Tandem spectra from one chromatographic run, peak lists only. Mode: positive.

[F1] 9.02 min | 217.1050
# 50-100%
217.104
# 5-20%
200.923

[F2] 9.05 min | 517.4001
# 50-100%
517.401
# 0-5%
89.055 / 98.106 / 145.060 / 158.964 / 176.113 / 184.885 / 203.138 / 208.919 / 275.145 / 318.137 / 343.215 / 381.061 / 389.338 / 455.965 / 483.271 / 498.226 / 510.857 / 515.348 / 515.408

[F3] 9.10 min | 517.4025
# 50-100%
517.399
# 5-20%
93.071 / 318.851 / 320.867
# 0-5%
207.068 / 226.952 / 243.136 / 261.141 / 283.025 / 290.826 / 352.803 / 375.201 / 400.845 / 401.854 / 455.331 / 479.386 / 498.795 / 515.355 / 515.394

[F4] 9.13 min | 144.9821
# 50-100%
121.966 / 144.981
# 20-50%
103.955
# 5-20%
121.992 / 125.960 / 131.961
# 0-5%
132.019

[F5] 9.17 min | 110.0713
# 50-100%
110.073
# 20-50%
98.507

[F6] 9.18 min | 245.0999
# 50-100%
245.099
# 5-20%
90.977 / 133.976

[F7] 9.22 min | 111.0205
# 50-100%
110.070 / 111.065 / 111.093
# 20-50%
110.099

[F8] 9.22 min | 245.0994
# 50-100%
245.103
# 20-50%
107.965
# 5-20%
185.914 / 203.140

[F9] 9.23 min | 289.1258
# 50-100%
289.123
# 20-50%
220.124 / 245.202
# 5-20%
200.936 / 241.919

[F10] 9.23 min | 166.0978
# 50-100%
124.078 / 124.144 / 125.074 / 138.091

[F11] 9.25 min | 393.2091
# 50-100%
393.208
# 5-20%
90.975 / 158.963 / 226.949 / 240.919 / 391.330

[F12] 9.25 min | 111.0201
# 50-100%
110.073
# 20-50%
111.052 / 111.070 / 111.093
# 5-20%
110.112

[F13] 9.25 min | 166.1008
# 50-100%
166.099
# 20-50%
107.055 / 109.078 / 123.012 / 124.088 / 125.085
# 5-20%
148.111

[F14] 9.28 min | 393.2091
# 50-100%
393.211
# 20-50%
226.951
# 5-20%
90.984 / 293.217 / 310.112
# 0-5%
391.224

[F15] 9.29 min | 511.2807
# 50-100%
142.939
# 20-50%
511.283
# 5-20%
144.934 / 160.948
# 0-5%
100.955 / 144.964 / 213.009 / 264.264 / 265.272 / 283.265 / 284.848 / 306.880 / 492.490 / 493.466 / 508.413

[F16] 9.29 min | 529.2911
# 50-100%
142.939 / 511.280
# 20-50%
143.941 / 160.955 / 509.572 / 512.282 / 527.392 / 529.283
# 5-20%
209.914 / 257.231 / 269.285 / 299.310 / 352.398 / 354.886 / 362.822 / 422.778 / 486.971 / 508.214 / 511.950 / 513.282 / 527.429

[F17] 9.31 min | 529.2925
# 50-100%
142.941 / 511.280
# 20-50%
512.300 / 529.293
# 5-20%
144.934 / 160.947 / 161.018 / 191.032 / 226.950 / 342.248 / 352.793 / 363.024 / 399.278 / 428.843 / 507.980 / 510.727 / 512.502 / 513.283 / 520.346 / 522.751 / 527.265 / 527.356 / 527.407
# 0-5%
447.245 / 479.223

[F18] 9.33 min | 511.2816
# 50-100%
142.938
# 20-50%
511.282
# 5-20%
144.933 / 160.949
# 0-5%
142.979 / 273.187

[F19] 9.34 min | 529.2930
# 50-100%
142.940 / 511.281
# 20-50%
512.287 / 529.294
# 5-20%
147.113 / 160.951 / 190.895 / 219.940 / 226.951 / 271.230 / 512.558 / 513.300 / 527.250
# 0-5%
262.860 / 337.158 / 373.104 / 493.417 / 510.154 / 511.410 / 511.589 / 512.037 / 512.377 / 515.574 / 520.604 / 525.455 / 526.289 / 527.453

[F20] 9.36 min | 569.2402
# 50-100%
164.920
# 20-50%
200.895
# 5-20%
103.077 / 202.892 / 221.132 / 443.804 / 550.512 / 566.578 / 569.232
# 0-5%
107.072 / 124.087 / 182.938 / 404.967 / 435.315 / 459.844 / 484.747 / 511.289 / 526.253 / 530.293 / 567.446

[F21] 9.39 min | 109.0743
# 50-100%
109.077
# 20-50%
108.056 / 108.087

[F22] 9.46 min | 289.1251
# 50-100%
289.127
# 20-50%
176.859 / 287.147
# 5-20%
90.980 / 241.915 / 287.183 / 287.211
# 0-5%
242.904

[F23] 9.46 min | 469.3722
# 50-100%
469.374
# 5-20%
145.123 / 173.151 / 177.113 / 286.802 / 422.797 / 465.438

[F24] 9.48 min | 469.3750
# 50-100%
199.020 / 453.452
# 20-50%
180.105 / 211.150 / 326.886 / 363.813 / 366.311 / 426.189 / 467.334 / 467.401

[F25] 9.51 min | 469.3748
# 50-100%
469.373
# 5-20%
424.786

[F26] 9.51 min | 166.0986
# 50-100%
166.101
# 5-20%
125.094 / 148.087
# 0-5%
113.106

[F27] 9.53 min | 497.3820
# 50-100%
497.383
# 5-20%
161.996 / 339.203 / 462.435

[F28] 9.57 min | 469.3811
# 50-100%
469.376
# 5-20%
422.784 / 428.965
# 0-5%
267.176 / 352.842 / 465.690 / 467.370

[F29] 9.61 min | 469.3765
# 50-100%
469.377
# 20-50%
179.119 / 265.158 / 315.155 / 344.180 / 467.421
# 5-20%
186.888 / 206.905 / 290.797 / 352.798 / 400.808 / 421.772 / 421.984 / 422.766 / 428.994 / 449.194 / 467.689

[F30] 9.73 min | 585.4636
# 50-100%
585.463
# 0-5%
82.100 / 191.134 / 243.911 / 246.885 / 251.981 / 283.257 / 311.293 / 361.349 / 364.822 / 373.265 / 383.833 / 401.853 / 428.260 / 442.870 / 446.896 / 446.939 / 518.784 / 520.582 / 522.773 / 532.959 / 537.003 / 546.967 / 551.323 / 582.472 / 582.833 / 583.355 / 583.469

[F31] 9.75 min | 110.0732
# 50-100%
109.075
# 20-50%
110.071 / 110.113

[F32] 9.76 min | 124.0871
# 50-100%
124.088
# 0-5%
107.062

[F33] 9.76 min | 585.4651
# 50-100%
585.463
# 5-20%
216.922 / 583.387
# 0-5%
89.084 / 124.085 / 221.135 / 283.266 / 295.023 / 307.225 / 365.320 / 381.276 / 432.347 / 450.956 / 539.763 / 582.327 / 582.572 / 583.472 / 583.528

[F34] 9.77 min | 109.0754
# 50-100%
109.075

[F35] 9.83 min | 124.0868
# 50-100%
124.088
# 0-5%
107.057

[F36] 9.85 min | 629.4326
# 50-100%
561.455
# 20-50%
562.456
# 5-20%
90.988 / 158.954 / 191.134 / 226.961 / 231.098 / 265.251 / 282.251 / 283.260 / 299.191 / 301.897 / 322.859 / 338.859 / 353.264 / 444.901 / 446.126 / 491.524 / 516.791 / 534.477 / 563.464 / 566.741 / 611.332 / 616.177 / 626.539 / 626.928 / 627.507 / 627.603

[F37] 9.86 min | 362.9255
# 50-100%
158.965 / 226.951
# 20-50%
90.975 / 246.868 / 273.058 / 294.978 / 318.111
# 5-20%
159.967 / 263.092 / 271.865 / 295.925 / 321.074 / 343.380 / 343.409 / 344.365
# 0-5%
343.144 / 360.244

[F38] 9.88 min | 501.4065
# 50-100%
501.408
# 5-20%
90.978 / 94.075 / 158.967 / 177.121 / 233.077 / 300.883 / 305.861 / 322.868 / 323.868 / 368.876 / 391.858 / 413.256 / 430.965 / 436.850 / 456.101 / 462.375 / 467.236 / 499.363
# 0-5%
103.072 / 240.859 / 362.866 / 371.890 / 458.804 / 499.413

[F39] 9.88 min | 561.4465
# 50-100%
561.450
# 20-50%
191.178 / 240.920 / 559.485 / 559.513
# 5-20%
226.951 / 244.889 / 255.246 / 283.264 / 304.852 / 322.868 / 348.905 / 350.898 / 360.868 / 363.828 / 376.891 / 383.818 / 399.866 / 420.802 / 428.854 / 468.835 / 512.867 / 517.459 / 518.887 / 558.397 / 558.645 / 559.388 / 559.436

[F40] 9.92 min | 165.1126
# 50-100%
124.087 / 165.109
# 20-50%
123.093 / 149.086
# 5-20%
124.165

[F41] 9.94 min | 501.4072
# 50-100%
501.406
# 20-50%
226.950
# 5-20%
90.977 / 322.862 / 362.927 / 390.854 / 438.828 / 498.936
# 0-5%
158.966 / 228.957 / 252.883 / 294.938 / 300.885 / 312.870 / 320.861 / 322.917 / 323.003 / 326.845 / 363.019 / 363.899 / 368.880 / 388.854 / 408.866 / 420.829 / 430.915 / 436.842 / 437.863 / 438.912

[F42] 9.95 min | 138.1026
# 50-100%
138.102
# 5-20%
110.096

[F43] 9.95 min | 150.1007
# 50-100%
150.102
# 5-20%
87.043 / 110.071 / 133.080

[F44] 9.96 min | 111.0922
# 50-100%
111.091
# 20-50%
110.070
# 5-20%
110.099 / 111.071

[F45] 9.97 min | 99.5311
# 50-100%
88.023 / 97.029
# 20-50%
79.018
# 5-20%
98.008
# 0-5%
86.942 / 87.922 / 88.098 / 89.026 / 91.025

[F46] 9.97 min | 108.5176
# 50-100%
88.023 / 89.966
# 20-50%
79.016 / 89.982 / 97.988 / 100.012 / 105.075
# 5-20%
89.083

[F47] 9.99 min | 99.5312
# 50-100%
88.023 / 97.029
# 20-50%
79.018
# 5-20%
87.003 / 89.023 / 91.027 / 97.011
# 0-5%
74.939 / 82.015

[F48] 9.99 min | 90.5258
# 50-100%
88.023
# 20-50%
79.018
# 5-20%
83.002 / 89.020
# 0-5%
78.993

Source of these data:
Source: Homo sapiens
Instrument: maXis
Sample: method: C18 reverse phase, ESI positive, maXis; material: facial skin swab; extract: ethanol-water 1:1; clinical group: healthy
Dataset: Shiseido skin samples
